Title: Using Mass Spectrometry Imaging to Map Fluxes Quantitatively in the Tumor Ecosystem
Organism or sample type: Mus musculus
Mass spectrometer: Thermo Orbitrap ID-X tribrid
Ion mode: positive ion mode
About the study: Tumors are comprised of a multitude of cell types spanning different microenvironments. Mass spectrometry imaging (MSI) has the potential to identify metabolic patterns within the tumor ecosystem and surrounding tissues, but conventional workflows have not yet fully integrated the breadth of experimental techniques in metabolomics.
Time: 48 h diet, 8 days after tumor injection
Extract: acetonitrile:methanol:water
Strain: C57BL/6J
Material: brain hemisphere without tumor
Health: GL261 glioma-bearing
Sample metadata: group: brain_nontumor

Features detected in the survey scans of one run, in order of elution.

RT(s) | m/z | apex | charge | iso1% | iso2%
507 | 456.909 | 3.6e3 | - | - | -
507 | 100.112 | 2.5e3 | - | - | -
509 | 138.091 | 1.9e4 | - | - | -
509 | 93.040 | 1.7e4 | - | - | -
509 | 176.964 | 8.8e3 | - | - | -
509 | 112.051 | 8.6e3 | - | - | -
509 | 123.964 | 7.8e3 | - | - | -
509 | 390.882 | 7.1e3 | - | - | -
509 | 123.040 | 6.0e3 | - | - | -
509 | 188.069 | 5.3e3 | - | - | -
509 | 748.828 | 4.0e3 | - | - | -
509 | 155.070 | 3.9e3 | - | - | -
509 | 138.066 | 3.2e3 | - | - | -
509 | 154.086 | 3.0e3 | - | - | -
511 | 121.966 | 2.2e4 | - | - | -
511 | 80.049 | 2.1e4 | - | - | -
511 | 103.075 | 8.1e3 | - | - | -
511 | 116.143 | 8.1e3 | - | - | -
511 | 91.054 | 5.9e3 | - | - | -
511 | 118.065 | 4.8e3 | - | - | -
511 | 86.060 | 4.7e3 | - | - | -
511 | 127.087 | 3.5e3 | - | - | -
511 | 795.959 | 3.5e3 | - | - | -
513 | 449.049 | 3.2e4 | 1 | 27 | 20
513 | 448.045 | 7.4e3 | - | - | -
513 | 173.081 | 3.9e3 | - | - | -
513 | 203.139 | 3.6e3 | - | - | -
515 | 212.092 | 5.7e4 | - | - | -
515 | 552.845 | 5.4e4 | - | - | -
515 | 619.996 | 1.3e4 | - | - | -
515 | 376.893 | 1.1e4 | - | - | -
515 | 114.091 | 8.2e3 | - | - | -
515 | 612.105 | 7.3e3 | - | - | -
515 | 141.051 | 6.3e3 | - | - | -
515 | 444.022 | 6.2e3 | - | - | -
515 | 617.121 | 5.4e3 | - | - | -
515 | 100.076 | 5.4e3 | - | - | -
515 | 447.042 | 4.7e3 | - | - | -
515 | 152.057 | 4.2e3 | - | - | -
517 | 98.984 | 6.0e4 | - | - | -
517 | 83.060 | 9.5e3 | - | - | -
517 | 219.030 | 5.5e3 | - | - | -
517 | 214.927 | 5.2e3 | - | - | -
517 | 414.862 | 5.0e3 | - | - | -
517 | 452.059 | 3.8e3 | - | - | -
517 | 221.036 | 3.7e3 | - | - | -
517 | 220.033 | 3.6e3 | - | - | -
517 | 108.068 | 3.3e3 | - | - | -
519 | 130.159 | 1.3e4 | - | - | -
519 | 87.044 | 7.1e3 | - | - | -
519 | 103.075 | 6.8e3 | - | - | -
519 | 106.053 | 6.1e3 | - | - | -
519 | 408.854 | 3.0e3 | - | - | -
520 | 550.881 | 5.0e4 | - | - | -
520 | 396.887 | 5.6e3 | - | - | -
522 | 92.036 | 7.5e4 | - | - | -
522 | 198.950 | 1.9e4 | - | - | -
522 | 74.096 | 1.6e4 | - | - | -
522 | 374.910 | 5.1e3 | - | - | -
522 | 885.439 | 3.8e3 | - | - | -
522 | 311.092 | 3.7e3 | - | - | -
524 | 74.096 | 5.4e4 | - | - | -
524 | 411.918 | 1.6e4 | - | - | -
524 | 406.146 | 7.0e3 | - | - | -
524 | 202.968 | 4.7e3 | - | - | -
524 | 235.966 | 3.8e3 | - | - | -
524 | 572.850 | 3.4e3 | - | - | -
524 | 126.055 | 3.0e3 | - | - | -
526 | 79.042 | 7.6e4 | - | - | -
526 | 90.091 | 1.2e4 | - | - | -
526 | 123.964 | 8.9e3 | - | - | -
526 | 123.100 | 7.2e3 | - | - | -
526 | 89.060 | 6.6e3 | - | - | -
526 | 86.060 | 5.0e3 | - | - | -
526 | 125.107 | 3.7e3 | - | - | -
526 | 245.027 | 3.3e3 | - | - | -
526 | 551.870 | 2.7e3 | - | - | -
528 | 100.076 | 7.4e3 | - | - | -
528 | 634.794 | 3.4e3 | - | - | -
528 | 147.113 | 3.0e3 | - | - | -
530 | 81.045 | 7.1e4 | - | - | -
530 | 158.958 | 2.5e4 | - | - | -
530 | 527.034 | 1.4e4 | - | - | -
530 | 116.143 | 8.8e3 | - | - | -
530 | 131.118 | 7.9e3 | - | - | -
530 | 115.087 | 6.7e3 | - | - | -
530 | 139.123 | 6.4e3 | - | - | -
532 | 104.106 | 5.9e4 | - | - | -
532 | 91.029 | 5.8e4 | - | - | -
532 | 130.159 | 1.5e4 | - | - | -
532 | 83.060 | 9.4e3 | - | - | -
532 | 199.180 | 5.8e3 | - | - | -
534 | 190.107 | 1.0e4 | - | - | -
534 | 114.091 | 9.6e3 | - | - | -
534 | 158.154 | 8.6e3 | - | - | -
534 | 87.044 | 8.5e3 | - | - | -
534 | 132.102 | 7.0e3 | - | - | -
534 | 273.917 | 7.0e3 | - | - | -
534 | 188.070 | 6.5e3 | - | - | -
534 | 141.051 | 6.4e3 | - | - | -
534 | 74.060 | 2.8e3 | - | - | -
536 | 212.092 | 3.9e4 | - | - | -
536 | 260.197 | 2.9e4 | - | - | -
536 | 262.204 | 1.1e4 | - | - | -
536 | 131.118 | 8.5e3 | - | - | -
536 | 93.045 | 8.1e3 | - | - | -
536 | 88.076 | 6.9e3 | - | - | -
536 | 72.081 | 5.4e3 | - | - | -
536 | 86.096 | 4.6e3 | - | - | -
538 | 467.092 | 6.7e4 | - | - | -
538 | 473.112 | 4.8e4 | 1 | 39 | 21
538 | 472.108 | 4.5e4 | - | - | -
538 | 466.088 | 4.2e4 | - | - | -
538 | 471.105 | 4.0e4 | - | - | -
538 | 470.102 | 3.3e4 | - | - | -
538 | 465.085 | 2.0e4 | - | - | -
538 | 80.049 | 1.4e4 | - | - | -
538 | 112.051 | 1.1e4 | - | - | -
538 | 464.082 | 9.7e3 | - | - | -
540 | 105.104 | 2.1e4 | - | - | -
540 | 645.063 | 1.1e4 | - | - | -
540 | 640.046 | 9.6e3 | - | - | -
540 | 644.059 | 9.0e3 | - | - | -
540 | 205.155 | 7.1e3 | - | - | -
540 | 648.072 | 6.3e3 | - | - | -
540 | 647.069 | 4.5e3 | - | - | -
542 | 104.425 | 5.7e3 | - | - | -
543 | 171.113 | 3.4e4 | - | - | -
543 | 322.993 | 1.8e4 | - | - | -
543 | 80.049 | 1.6e4 | - | - | -
543 | 96.044 | 9.6e3 | - | - | -
543 | 104.098 | 9.3e3 | - | - | -
543 | 104.132 | 8.4e3 | - | - | -
543 | 104.138 | 5.9e3 | - | - | -
543 | 104.121 | 4.9e3 | - | - | -
543 | 553.845 | 4.3e3 | - | - | -
545 | 173.477 | 5.3e4 | - | - | -
545 | 340.019 | 1.8e4 | - | - | -
545 | 88.076 | 1.3e4 | - | - | -
545 | 614.773 | 1.0e4 | - | - | -
545 | 86.096 | 1.0e4 | - | - | -
545 | 86.060 | 9.9e3 | - | - | -
545 | 109.075 | 7.0e3 | - | - | -
545 | 99.055 | 6.6e3 | - | - | -
545 | 130.086 | 5.5e3 | - | - | -
545 | 182.084 | 5.5e3 | - | - | -
547 | 394.892 | 5.0e4 | - | - | -
547 | 173.478 | 4.7e4 | - | - | -
547 | 121.966 | 2.5e4 | - | - | -
547 | 126.102 | 1.7e4 | - | - | -
547 | 121.086 | 1.2e4 | - | - | -
547 | 114.091 | 1.0e4 | - | - | -
547 | 770.765 | 7.9e3 | - | - | -
547 | 141.051 | 7.5e3 | - | - | -
547 | 139.123 | 5.3e3 | - | - | -
547 | 163.133 | 4.9e3 | - | - | -
547 | 103.789 | 4.1e3 | - | - | -
547 | 90.055 | 3.4e3 | - | - | -
549 | 105.045 | 2.0e4 | - | - | -
549 | 178.975 | 1.5e4 | - | - | -
549 | 104.113 | 1.2e4 | - | - | -
549 | 104.120 | 1.0e4 | - | - | -
549 | 104.116 | 9.4e3 | - | - | -
549 | 104.135 | 7.2e3 | - | - | -
549 | 104.094 | 6.7e3 | - | - | -
549 | 113.107 | 6.7e3 | - | - | -
549 | 104.123 | 6.4e3 | - | - | -
549 | 772.772 | 6.3e3 | - | - | -
549 | 166.086 | 5.9e3 | - | - | -
549 | 104.089 | 5.2e3 | - | - | -
549 | 104.044 | 4.9e3 | - | - | -
551 | 523.998 | 2.4e4 | - | - | -
553 | 89.060 | 6.2e3 | - | - | -
555 | 341.003 | 3.5e4 | - | - | -
555 | 212.092 | 3.4e4 | - | - | -
555 | 726.845 | 1.8e4 | - | - | -
555 | 104.071 | 1.5e4 | - | - | -
555 | 203.085 | 1.2e4 | - | - | -
555 | 97.991 | 4.4e3 | - | - | -
557 | 193.998 | 4.8e4 | - | - | -
557 | 178.975 | 1.7e4 | - | - | -
557 | 750.791 | 1.6e4 | - | - | -
557 | 104.037 | 1.3e4 | - | - | -
557 | 93.040 | 1.1e4 | - | - | -
557 | 111.055 | 5.1e3 | - | - | -
557 | 133.063 | 3.1e3 | - | - | -
559 | 126.103 | 6.8e4 | 1 | 9 | -
559 | 146.980 | 5.3e4 | - | - | -
559 | 130.159 | 1.4e4 | - | - | -
559 | 121.086 | 1.0e4 | - | - | -
559 | 265.112 | 1.0e4 | - | - | -
559 | 123.100 | 7.5e3 | - | - | -
559 | 714.558 | 7.4e3 | - | - | -
559 | 123.040 | 4.1e3 | - | - | -
559 | 162.009 | 3.6e3 | - | - | -
559 | 82.048 | 2.8e3 | - | - | -
559 | 144.065 | 2.5e3 | - | - | -
560 | 109.076 | 4.4e4 | 1 | 12 | -
560 | 98.984 | 3.8e4 | - | - | -
560 | 145.134 | 9.9e3 | - | - | -
